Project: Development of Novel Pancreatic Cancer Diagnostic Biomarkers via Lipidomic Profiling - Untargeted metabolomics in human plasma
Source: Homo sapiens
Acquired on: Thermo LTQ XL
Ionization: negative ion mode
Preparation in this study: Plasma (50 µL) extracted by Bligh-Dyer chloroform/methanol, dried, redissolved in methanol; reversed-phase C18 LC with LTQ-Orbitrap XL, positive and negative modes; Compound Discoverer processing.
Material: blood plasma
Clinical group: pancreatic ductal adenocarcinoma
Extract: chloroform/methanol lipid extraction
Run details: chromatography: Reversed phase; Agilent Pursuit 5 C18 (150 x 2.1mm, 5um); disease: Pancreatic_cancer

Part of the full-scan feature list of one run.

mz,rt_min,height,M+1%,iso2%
325.274,4.36,9.5e4,-,-
339.289,4.36,8.8e4,-,-
174.956,4.36,7.2e4,-,-
314.277,4.36,6.3e4,-,-
253.216,4.37,1.8e5,-,-
327.232,4.41,2.1e6,23,-
363.208,4.41,1.3e6,22,31
395.219,4.41,1.9e5,-,-
391.261,4.41,1.0e5,-,-
283.242,4.42,1.0e5,-,-
659.547,4.45,1.7e5,-,-
303.232,4.48,9.3e5,21,-
339.209,4.48,2.6e5,-,-
479.355,4.48,1.9e5,-,-
349.261,4.50,2.4e6,20,30
359.290,4.52,8.6e5,-,-
391.261,4.52,2.2e5,-,-
315.209,4.53,2.3e5,-,-
279.232,4.54,1.1e6,19,-
299.258,4.54,3.1e5,-,-
313.274,4.56,3.7e5,-,-
339.289,4.56,1.1e5,-,-
367.320,4.56,1.0e5,-,-
329.248,4.57,5.3e5,-,-
480.308,4.57,2.2e5,-,-
568.360,4.58,6.7e5,29,-
173.118,4.61,1.2e5,-,-
229.180,4.62,8.6e4,-,-
215.165,4.62,6.0e4,-,-
465.303,4.63,4.7e5,27,-
243.196,4.63,7.8e4,-,-
201.149,4.63,7.3e4,-,-
313.269,4.67,1.4e5,-,-
365.224,4.68,9.9e4,-,-
313.237,4.68,7.1e4,-,-
299.258,4.72,4.0e5,21,-
102.957,4.73,9.1e4,-,-
391.297,4.73,7.4e4,-,-
363.277,4.75,2.1e5,-,-
305.247,4.77,4.0e5,-,-
447.331,4.77,1.8e5,-,-
341.269,4.77,1.6e5,-,-
297.242,4.77,1.5e5,-,-
255.232,4.78,7.2e5,-,-
301.237,4.78,1.8e5,-,-
327.290,4.79,5.4e5,-,-
313.274,4.79,2.8e5,-,-
367.321,4.79,1.9e5,-,-
325.274,4.79,1.8e5,-,-
339.289,4.79,1.6e5,-,-
248.960,4.79,1.6e5,-,-
356.324,4.79,1.3e5,-,-
331.263,4.85,9.2e5,21,-
281.248,4.87,6.6e6,19,-
327.253,4.87,1.3e6,20,-
563.502,4.87,4.1e5,-,-
112.985,4.87,9.3e5,-,-
341.305,4.87,6.7e5,21,-
355.320,4.87,6.0e5,-,-
369.336,4.87,5.3e5,-,-
383.349,4.87,3.0e5,-,-
353.305,4.87,2.0e5,-,-
381.336,4.87,1.9e5,-,-
397.367,4.87,1.6e5,-,-
297.242,4.87,1.4e5,-,-
395.352,4.87,1.4e5,-,-
317.224,4.89,1.9e5,-,-
180.973,4.90,2.0e5,-,-
393.276,4.92,1.9e5,-,-
257.211,4.94,7.7e4,-,-
271.227,4.94,6.6e4,-,-
173.118,4.95,9.7e4,-,-
229.180,4.95,9.4e4,-,-
102.957,4.96,8.0e4,-,-
201.149,4.96,7.0e4,-,-
377.293,5.00,2.6e6,20,32
387.321,5.00,4.4e5,22,-
404.311,5.00,3.0e5,23,-
346.176,5.04,3.2e5,-,-
564.342,5.04,2.9e5,34,-
243.196,5.07,6.7e4,-,-
215.164,5.07,5.6e4,-,-
271.227,5.07,5.2e4,-,-
201.113,5.13,4.9e4,-,-
201.123,5.14,4.9e4,-,-
215.128,5.14,4.4e4,-,-
173.114,5.15,9.2e4,-,-
187.102,5.15,8.6e4,-,-
229.144,5.15,5.3e4,-,-
257.211,5.16,6.5e4,-,-
419.328,5.16,6.2e4,-,-
391.297,5.16,6.1e4,-,-
405.312,5.16,5.8e4,-,-
250.144,5.16,5.2e4,-,-
215.154,5.16,4.9e4,-,-
433.343,5.16,4.7e4,-,-
165.019,5.16,4.4e4,-,-
229.175,5.19,6.8e4,-,-
215.137,5.19,5.4e4,-,-
383.352,5.33,2.3e5,-,-
